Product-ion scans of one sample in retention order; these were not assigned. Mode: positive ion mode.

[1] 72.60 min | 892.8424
big peaks (> 50 %):
95.0845; 184.0710
mid-size peaks (10–50 %):
109.0996; 131.1227; 141.8961; 288.8052; 303.7918; 308.9054; 326.0197; 428.2228; 437.0155; 443.4631; 493.8047; 547.6372; 583.2732; 591.5166; 619.5468; 660.3518; 737.1303; 738.3559; 872.9352

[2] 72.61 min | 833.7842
big peaks (> 50 %):
184.0709
mid-size peaks (10–50 %):
185.0744; 186.0750
small peaks (≤ 10 %):
95.0851; 97.0999; 109.0996; 111.1152; 124.9994; 257.2446; 271.2598

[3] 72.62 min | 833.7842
big peaks (> 50 %):
577.5776
mid-size peaks (10–50 %):
537.6449; 551.5982; 563.6595; 565.6196; 591.6896
small peaks (≤ 10 %):
257.2397; 549.6855; 579.6735; 605.7969; 815.7968

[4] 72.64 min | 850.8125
big peaks (> 50 %):
551.5890; 577.6962
mid-size peaks (10–50 %):
549.6837; 550.4645; 793.0045; 833.7804
small peaks (≤ 10 %):
159.1579; 311.3530; 381.3627; 605.5379; 698.8214; 709.7153; 749.4003

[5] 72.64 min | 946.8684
big peaks (> 50 %):
647.5877; 673.6029
mid-size peaks (10–50 %):
95.0843; 97.0999; 109.0997; 111.1153; 121.0995; 123.1152; 135.1149; 137.1306; 239.2336; 265.2487; 549.4789; 563.4941; 577.5100; 591.5250; 605.5416; 619.5561; 631.5555; 633.5731; 645.5723; 659.5876; 661.6036; 687.6183
small peaks (≤ 10 %):
149.1302; 335.3258; 349.3414; 701.6331

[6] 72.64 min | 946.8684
big peaks (> 50 %):
946.8546
small peaks (≤ 10 %):
563.6510; 577.6495; 591.6376; 613.6392; 614.6647; 619.6062; 631.6449; 635.6738; 636.5819; 645.6543; 647.7129; 661.7142; 663.7739; 664.7016; 673.6394; 929.7738

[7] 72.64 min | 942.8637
big peaks (> 50 %):
184.0706
mid-size peaks (10–50 %):
95.0843; 108.9408; 109.0995; 113.0793; 181.8876; 213.2625; 370.8962; 382.4138; 472.6586; 496.5329; 568.4343; 577.5131; 585.9426; 612.5635; 624.3752; 674.0935; 743.1600

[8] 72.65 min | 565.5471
big peaks (> 50 %):
309.3801
mid-size peaks (10–50 %):
155.0749; 183.1992; 193.2473; 197.2240; 225.2260; 239.1841; 263.1474; 281.2328; 291.3175; 546.8152
small peaks (≤ 10 %):
113.0648; 123.1092; 127.1478; 137.1698; 141.1769; 151.0488; 166.0146; 211.2097; 257.2531; 289.2966; 313.2957; 425.4503; 505.3244; 509.3174; 521.1315; 547.5917; 549.1354

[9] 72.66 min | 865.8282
big peaks (> 50 %):
578.6545; 592.6681; 848.2306; 848.9374
mid-size peaks (10–50 %):
306.0120; 392.3736; 514.2286; 523.6921; 535.4235; 537.5989; 539.4616; 544.1860; 552.4214; 563.3937; 565.6580; 566.5840; 580.5228; 583.6335; 586.6586; 591.6153; 595.8336; 600.2101; 683.7285; 793.5239; 824.6338; 834.0677
small peaks (≤ 10 %):
562.5090; 612.7256

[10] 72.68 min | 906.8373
big peaks (> 50 %):
184.0708; 607.5563; 633.5729
mid-size peaks (10–50 %):
95.0844; 97.1000; 109.0998; 123.1153; 265.2494; 521.4493; 577.5110; 579.5248; 605.5421; 635.5878; 661.6019
small peaks (≤ 10 %):
111.1157; 121.1000; 124.9986; 135.1150; 137.1306; 239.2333; 247.2410; 267.2641; 493.4186; 549.4803; 551.4926; 606.5486; 689.6437; 717.6661

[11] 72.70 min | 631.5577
big peaks (> 50 %):
95.0844; 109.0998; 631.5562
mid-size peaks (10–50 %):
93.0687; 97.1000; 107.0842; 111.1154; 121.0995; 123.1152; 135.1149; 137.1306; 149.1303; 265.2489; 293.2798
small peaks (≤ 10 %):
99.0791; 111.0791; 113.0948; 125.0943; 125.1308; 139.1098; 151.1461; 153.1253; 163.1458; 165.1613; 177.1609; 191.1766; 247.2385; 275.2697

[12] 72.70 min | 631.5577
big peaks (> 50 %):
265.2043; 293.2624
mid-size peaks (10–50 %):
247.2335; 275.3249; 321.2646; 349.3076; 375.3023; 557.5761
small peaks (≤ 10 %):
135.0616; 149.0491; 151.0812; 179.0709; 191.1690; 205.2548; 237.1969; 239.2584; 303.2458; 313.3063; 319.3444; 323.3581; 331.3088; 339.2778; 341.4201; 367.2971; 377.3825; 539.6479; 575.6785; 613.5078

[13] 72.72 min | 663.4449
big peaks (> 50 %):
607.4653
small peaks (≤ 10 %):
266.1606; 349.3058; 351.3302; 525.5936; 551.2349; 606.3434; 621.3438; 644.6705; 645.6362; 647.2332

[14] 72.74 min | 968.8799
big peaks (> 50 %):
950.0699; 950.9927; 951.9377
mid-size peaks (10–50 %):
599.6747; 600.7196; 602.6636; 621.7335; 628.6850; 645.6086; 647.6323; 659.7701; 683.9070; 684.6992; 686.7723; 687.7676; 690.7541; 711.9138; 712.7325; 713.7491; 908.7362; 924.0377
small peaks (≤ 10 %):
525.6083; 617.6811; 620.8321; 688.8473; 912.0999; 923.0802; 926.8561

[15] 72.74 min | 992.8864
big peaks (> 50 %):
398.9892; 399.9907; 400.9911; 640.9680
mid-size peaks (10–50 %):
314.8977; 315.8982; 316.8999; 622.9575; 623.9619; 641.9735; 816.9813
small peaks (≤ 10 %):
138.8881; 140.8319; 188.9915; 197.8873; 197.8926; 238.8353; 261.7829; 280.7756; 500.3326; 639.9495; 753.6547; 840.4318; 906.8984; 907.9562

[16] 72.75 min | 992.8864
big peaks (> 50 %):
709.7554; 710.6433; 932.8417; 974.3411; 975.3201; 976.1481
mid-size peaks (10–50 %):
329.2050; 367.2836; 427.4148; 492.4662; 573.7441; 597.7039; 624.6281; 625.7639; 627.5748; 658.5249; 664.8805; 679.5625; 681.6301; 682.8096; 685.6812; 735.8124; 790.9261; 951.1185; 957.1852; 965.0765; 976.9001; 982.9731

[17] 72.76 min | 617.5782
big peaks (> 50 %):
97.1000; 111.1154
mid-size peaks (10–50 %):
95.0844; 109.0997; 123.1152; 125.1308; 617.5829
small peaks (≤ 10 %):
93.0688; 107.0841; 121.0995; 135.1149; 137.1306; 149.1306; 151.1465; 163.1464; 165.1614; 179.1762; 265.2488; 293.2800; 307.2973; 351.3214

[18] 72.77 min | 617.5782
big peaks (> 50 %):
307.2410; 335.3568
mid-size peaks (10–50 %):
149.1778; 163.1388; 177.1532; 205.1869; 219.1908; 233.1912; 289.2763; 317.2431; 349.4332; 363.4048; 599.5767
small peaks (≤ 10 %):
135.0787; 137.1279; 151.1312; 165.1449; 179.2294; 207.2219; 235.2230; 247.2435; 249.2553; 275.3333; 281.1028; 321.3679; 323.2936; 351.3479; 361.4243

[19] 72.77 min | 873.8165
big peaks (> 50 %):
184.0706
mid-size peaks (10–50 %):
95.0843; 97.1000; 111.1154; 185.0743; 257.2440
small peaks (≤ 10 %):
109.0998; 121.0995; 123.1154; 124.9980; 125.1308; 135.1151; 137.1309; 139.1092; 149.1302; 153.1250; 163.1461; 177.1615; 265.2491; 293.2784; 873.8070

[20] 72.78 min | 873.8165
big peaks (> 50 %):
563.5942; 591.6299; 617.6600
mid-size peaks (10–50 %):
589.6101; 605.5903; 631.5723
small peaks (≤ 10 %):
321.2972; 349.3632; 535.6418; 577.5915; 599.6241; 603.6758; 619.7064; 645.6970; 855.8463

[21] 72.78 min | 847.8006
big peaks (> 50 %):
184.0706
mid-size peaks (10–50 %):
95.0843; 97.0999; 109.0999; 111.1152; 185.0737; 257.2438; 285.2749
small peaks (≤ 10 %):
103.0737; 106.8823; 121.0991; 123.1153; 125.1310; 131.1043; 196.0592; 209.8891; 229.2123; 278.1742; 491.9479; 495.2503; 495.3152; 548.4933; 563.5289; 567.5317; 579.5307; 591.5634; 713.4231; 779.0590

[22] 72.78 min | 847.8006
big peaks (> 50 %):
591.6211
mid-size peaks (10–50 %):
537.5361; 563.5555; 565.6451; 579.6797
small peaks (≤ 10 %):
509.6501; 535.6146; 551.6064; 577.5824; 605.7181; 619.7252

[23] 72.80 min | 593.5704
big peaks (> 50 %):
95.0845; 97.1000
mid-size peaks (10–50 %):
96.0876; 98.1034; 109.0999; 111.1155; 112.1188; 121.0997; 123.1154; 135.1151; 310.3057
small peaks (≤ 10 %):
93.0688; 99.1155; 107.0842; 110.1032; 122.1027; 124.1187; 125.1310; 136.1185; 137.1305; 149.1307; 150.1337; 248.2411; 265.2489; 266.2521; 314.8981; 323.2896; 324.2935

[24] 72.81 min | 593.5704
big peaks (> 50 %):
307.2604; 308.2674; 309.2697; 310.2589; 335.3144; 336.3039
mid-size peaks (10–50 %):
135.0743; 141.0784; 155.1555; 163.0931; 169.1276; 184.1907; 206.1560; 225.1961; 253.2137; 265.3152; 281.2769; 282.3190; 289.2748; 290.2531; 291.2735; 292.3292; 311.2841; 318.3179; 323.3526; 326.1984; 337.3929; 351.3580

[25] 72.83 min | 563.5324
big peaks (> 50 %):
307.2640
mid-size peaks (10–50 %):
135.1243; 163.1653; 169.1819; 191.1520; 263.3078; 281.2073; 289.2873; 323.3479
small peaks (≤ 10 %):
121.1593; 123.0761; 125.1197; 127.1231; 141.0524; 149.1344; 151.1511; 165.0705; 177.1919; 179.2049; 183.1972; 205.1289; 219.2177; 223.2138; 233.1340; 247.1890; 265.3231; 297.2217; 545.4888

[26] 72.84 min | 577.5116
big peaks (> 50 %):
95.0844; 109.0998; 577.5103
mid-size peaks (10–50 %):
93.0688; 97.1000; 111.1154; 121.0996; 123.1153; 135.1150; 137.1307; 149.1304; 239.2336; 247.2386; 265.2490
small peaks (≤ 10 %):
97.0636; 107.0841; 111.0789; 113.0945; 125.1307; 139.1102; 151.1459; 153.1251; 163.1458; 165.1613; 177.1608; 221.2227

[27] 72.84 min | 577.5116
big peaks (> 50 %):
265.1856
mid-size peaks (10–50 %):
134.9959; 239.1760; 247.2588; 313.2613; 321.2648; 503.5248
small peaks (≤ 10 %):
121.1103; 123.1111; 125.0461; 137.1391; 139.1026; 149.1616; 151.0603; 153.1941; 163.1587; 165.1277; 209.1024; 221.1670; 237.1380; 266.2666; 293.3442; 295.3545; 297.2996; 322.2473; 521.6061

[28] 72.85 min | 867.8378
big peaks (> 50 %):
537.6666; 566.5793; 585.5959; 593.6389; 850.0094; 851.2837
mid-size peaks (10–50 %):
184.0531; 232.1134; 305.0769; 520.2745; 559.5136; 580.4780; 592.5449; 594.6020; 595.8600; 597.6742; 621.7007; 645.3479; 654.6250; 713.7864; 731.4575; 767.8812; 771.9846; 782.7651; 807.8696; 809.1022; 810.9730; 859.1178

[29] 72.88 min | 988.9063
big peaks (> 50 %):
688.6213; 689.6256
mid-size peaks (10–50 %):
95.0844; 97.1001; 109.0999; 111.1154; 121.0995; 123.1153; 135.1153; 265.2490; 266.2523; 578.5136; 603.5255; 604.5295; 605.5328; 661.5914; 687.6158; 714.6404; 715.6381
small peaks (≤ 10 %):
136.1182; 149.1304; 247.2403; 349.3405; 350.3437; 577.5026; 579.5190; 632.5642; 660.5896

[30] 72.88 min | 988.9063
big peaks (> 50 %):
688.6584; 689.6602; 971.9493
mid-size peaks (10–50 %):
578.5358; 579.5753; 603.6263; 604.5737; 605.5471; 632.6525; 660.7383; 687.6595; 714.6759; 715.6322; 971.1362
small peaks (≤ 10 %):
575.7460; 576.5938; 577.5481; 606.6425; 607.6274; 631.6599; 633.6985; 659.6666; 661.6437; 713.6891; 716.6908; 717.7200; 953.9048; 970.4254

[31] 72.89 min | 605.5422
big peaks (> 50 %):
95.0844; 109.0998
mid-size peaks (10–50 %):
93.0687; 97.1000; 107.0841; 111.1155; 121.0996; 123.1152; 135.1150; 149.1304
small peaks (≤ 10 %):
91.0527; 97.0638; 98.1030; 99.0792; 111.0789; 113.0948; 137.1305; 151.1462; 163.1460; 165.1620; 265.2504; 293.2787

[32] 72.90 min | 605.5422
big peaks (> 50 %):
293.1888
mid-size peaks (10–50 %):
239.2519; 247.2727; 265.1749; 267.2695; 275.2097; 313.3023; 321.3047; 349.2950; 531.5901
small peaks (≤ 10 %):
135.0862; 137.1477; 149.0462; 151.0992; 163.0980; 165.0995; 179.0899; 193.1902; 205.2511; 209.0429; 249.1604; 263.2483; 266.2959; 295.1689; 331.2189; 341.4234; 513.5651; 549.4343

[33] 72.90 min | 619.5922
big peaks (> 50 %):
97.1000; 111.1154
mid-size peaks (10–50 %):
95.0844; 98.1033; 109.0998; 121.0995; 123.1150; 125.1307; 619.5957
small peaks (≤ 10 %):
96.0878; 99.1164; 107.0842; 110.1023; 112.1193; 113.1308; 127.1471; 135.1152; 137.1306; 141.1622; 146.0862; 149.1311; 151.1458; 156.9164; 165.1619; 321.3087; 391.3791; 485.9995; 546.2922

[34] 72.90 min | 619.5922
big peaks (> 50 %):
363.4015
mid-size peaks (10–50 %):
149.1227; 151.0658; 207.2201; 219.2719; 253.3124; 265.2527; 293.3159; 309.3782; 315.9548; 319.3562; 323.2574; 335.3059; 336.3154; 373.4131; 377.3713; 610.8230
small peaks (≤ 10 %):
135.1225; 206.1421; 211.1991; 263.2932; 279.2829; 326.1953; 333.2755; 338.3746; 346.3540; 382.2982; 534.0416

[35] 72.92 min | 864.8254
big peaks (> 50 %):
591.8567
mid-size peaks (10–50 %):
549.3721; 552.0646; 619.3938; 753.1484; 846.8052; 847.5708
small peaks (≤ 10 %):
274.1907; 293.2031; 538.9342; 845.8253

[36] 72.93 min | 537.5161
big peaks (> 50 %):
281.2197
mid-size peaks (10–50 %):
127.0713; 141.1538; 155.1902; 169.1796; 225.2447; 239.1716; 263.2312; 297.3228; 519.2872; 520.1681
small peaks (≤ 10 %):
99.1287; 113.1170; 137.0481; 151.0689; 183.1730; 197.1351; 257.2992; 269.2684; 282.1206; 299.3594; 305.2940; 309.3856; 313.1083; 425.4289; 479.2144; 504.4582; 521.2179

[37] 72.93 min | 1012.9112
big peaks (> 50 %):
603.5266; 713.6350
mid-size peaks (10–50 %):
95.0844; 97.1000; 109.0999; 121.0997; 123.1153; 135.1151; 149.1305; 265.2492; 631.5574; 685.6033
small peaks (≤ 10 %):
93.0689; 107.0843; 111.1155; 137.1306; 151.1461; 163.1460; 165.1616; 247.2389; 293.2796; 339.2849; 357.3461; 375.3573; 601.5114; 629.5424; 687.6196; 715.6501

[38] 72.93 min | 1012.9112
big peaks (> 50 %):
603.5796; 713.6678; 995.8779
mid-size peaks (10–50 %):
629.6750; 631.6362; 685.6987
small peaks (≤ 10 %):
601.5956; 657.6808; 659.6364; 687.7126; 690.7686; 691.7883; 711.7322; 714.6141; 715.6893; 978.0436; 996.6200

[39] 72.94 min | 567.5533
big peaks (> 50 %):
170.2052; 254.2828; 292.3362; 309.3412; 311.3482
mid-size peaks (10–50 %):
137.1823; 141.9534; 153.9994; 156.1055; 184.2220; 225.1188; 253.2010; 255.2712; 259.1557; 282.3174; 283.2703; 313.2757; 453.5493; 511.2759; 556.1766
small peaks (≤ 10 %):
126.0842; 129.1317; 140.9938; 196.2158; 297.3395; 367.3824; 536.4553; 540.3362

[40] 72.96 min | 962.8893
big peaks (> 50 %):
578.5140; 579.5168; 662.6067; 663.6107; 688.6211; 689.6256
mid-size peaks (10–50 %):
95.0843; 96.0876; 97.1000; 109.0998; 110.1031; 111.1154; 121.0994; 123.1151; 135.1152; 239.2337; 265.2494; 266.2528; 349.3420; 350.3452; 577.5109; 606.5451; 607.5469; 634.5777; 660.5895; 661.5984; 687.6157
small peaks (≤ 10 %):
635.5798

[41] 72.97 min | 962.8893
big peaks (> 50 %):
578.5748; 579.5767; 662.6525; 663.6630; 688.6937; 689.6763; 945.9091
mid-size peaks (10–50 %):
550.5677; 577.5063; 606.5854; 607.5925; 634.7064; 635.6537; 660.7988; 661.6947; 687.6629
small peaks (≤ 10 %):
549.5357; 551.5399; 604.5581; 605.6139; 632.6805; 633.6571; 659.8496; 690.6409; 691.7760; 716.7247; 717.7058; 944.9637

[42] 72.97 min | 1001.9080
big peaks (> 50 %):
293.2854; 317.2006; 426.2237; 558.7711; 574.7881; 615.7399; 637.6460; 673.9706; 805.5166; 889.9847; 959.9480; 984.1542; 985.0276
mid-size peaks (10–50 %):
388.0359; 442.3631; 466.3246; 619.7814; 628.6491; 644.7266; 663.6413; 669.7261; 719.6560; 731.0419; 757.9547; 770.1246; 957.0653; 958.8971; 982.9219

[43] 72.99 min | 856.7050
big peaks (> 50 %):
184.0891
mid-size peaks (10–50 %):
838.9490
small peaks (≤ 10 %):
242.2711; 508.4109; 516.7009; 527.2120; 546.7024; 574.7220; 588.5675; 600.5938; 616.4999; 631.7113; 659.6431; 721.5551; 744.9326; 759.8530; 817.8363; 829.7511; 838.0392

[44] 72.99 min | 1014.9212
big peaks (> 50 %):
95.0844; 714.6365; 715.6404
mid-size peaks (10–50 %):
97.1002; 109.0999; 121.0995; 123.1151; 135.1149; 149.1303; 265.2500; 266.2524; 602.5137; 603.5220; 604.5279; 605.5322; 631.5518; 632.5624; 686.6051; 687.6100; 713.6307; 716.6499; 717.6568
small peaks (≤ 10 %):
93.0689; 96.0873; 111.1153; 630.5440; 688.6214; 689.6318

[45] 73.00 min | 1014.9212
big peaks (> 50 %):
714.6910; 715.7026; 996.9723; 997.9846
mid-size peaks (10–50 %):
602.6427; 603.6174; 604.5485; 605.6077; 631.6083; 686.6970; 687.6461; 713.7567; 716.7065; 717.7294
small peaks (≤ 10 %):
601.6964; 629.7150; 630.7086; 632.6815; 633.6268; 658.5764; 660.9500; 685.6540; 688.7338; 689.6681; 954.8839; 978.9160; 979.9899; 996.1005

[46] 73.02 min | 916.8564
big peaks (> 50 %):
898.8590; 899.8961; 900.5558
mid-size peaks (10–50 %):
563.7013; 589.5514; 609.4539; 617.6392; 810.5426; 898.0096
small peaks (≤ 10 %):
804.9344

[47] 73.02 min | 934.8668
big peaks (> 50 %):
635.7157; 661.6267
mid-size peaks (10–50 %):
549.5967; 551.5633; 577.6317; 579.6323; 605.6385; 607.7100; 633.6035; 663.6439; 689.7743; 917.8970
small peaks (≤ 10 %):
523.5753

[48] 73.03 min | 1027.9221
big peaks (> 50 %):
997.9653; 1008.9307
mid-size peaks (10–50 %):
387.9542; 442.3068; 451.1209; 476.4536; 535.6446; 553.3251; 572.5413; 579.0427; 642.8113; 661.0471; 683.8967; 742.5359; 757.4963; 773.6050; 781.6702; 811.4620; 821.9408; 824.7906; 855.9366; 940.2273; 944.3344; 969.1403; 982.4504; 987.0673; 987.9861; 1009.9583

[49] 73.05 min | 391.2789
big peaks (> 50 %):
373.2062
mid-size peaks (10–50 %):
195.0540; 251.1256; 279.3314; 283.1810; 325.2208; 373.8257
small peaks (≤ 10 %):
347.2785

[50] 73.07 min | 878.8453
big peaks (> 50 %):
184.0708
mid-size peaks (10–50 %):
95.0844; 109.0998; 185.0749; 578.5178; 579.5252; 580.5250; 605.5355; 606.5444
small peaks (≤ 10 %):
92.0539; 93.0716; 104.1045; 106.8891; 106.9917; 112.1223; 141.9617; 145.8967; 296.3379; 315.2350; 385.8405; 440.0437; 605.2922; 625.5303; 686.8690; 726.9777; 822.9377

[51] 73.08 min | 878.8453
big peaks (> 50 %):
577.5582; 580.4656; 820.7686; 822.9597; 862.8855; 870.2383; 876.6100
mid-size peaks (10–50 %):
397.9792; 552.5939; 578.5594; 592.6835; 605.5406; 609.7543; 616.0070; 627.3695; 652.5913; 673.4209; 679.6349; 687.7992; 726.6415; 806.5702; 811.4266; 819.5967; 861.9055
small peaks (≤ 10 %):
273.1268; 411.0892; 813.9437; 837.8029

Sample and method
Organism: Homo sapiens
Instrument: LTQ Orbitrap Velos
Preparation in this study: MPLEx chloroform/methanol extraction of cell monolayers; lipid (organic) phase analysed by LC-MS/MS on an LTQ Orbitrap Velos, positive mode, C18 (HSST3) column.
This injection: method: lipidomics LC-MS/MS, positive mode, C18 column, LTQ Orbitrap Velos; material: cultured lung cells, lipid extract; time: 24 h; extract: MPLEx chloroform/methanol, organic phase (lipids); strain: Calu-3; treatment: mock infection
Dataset: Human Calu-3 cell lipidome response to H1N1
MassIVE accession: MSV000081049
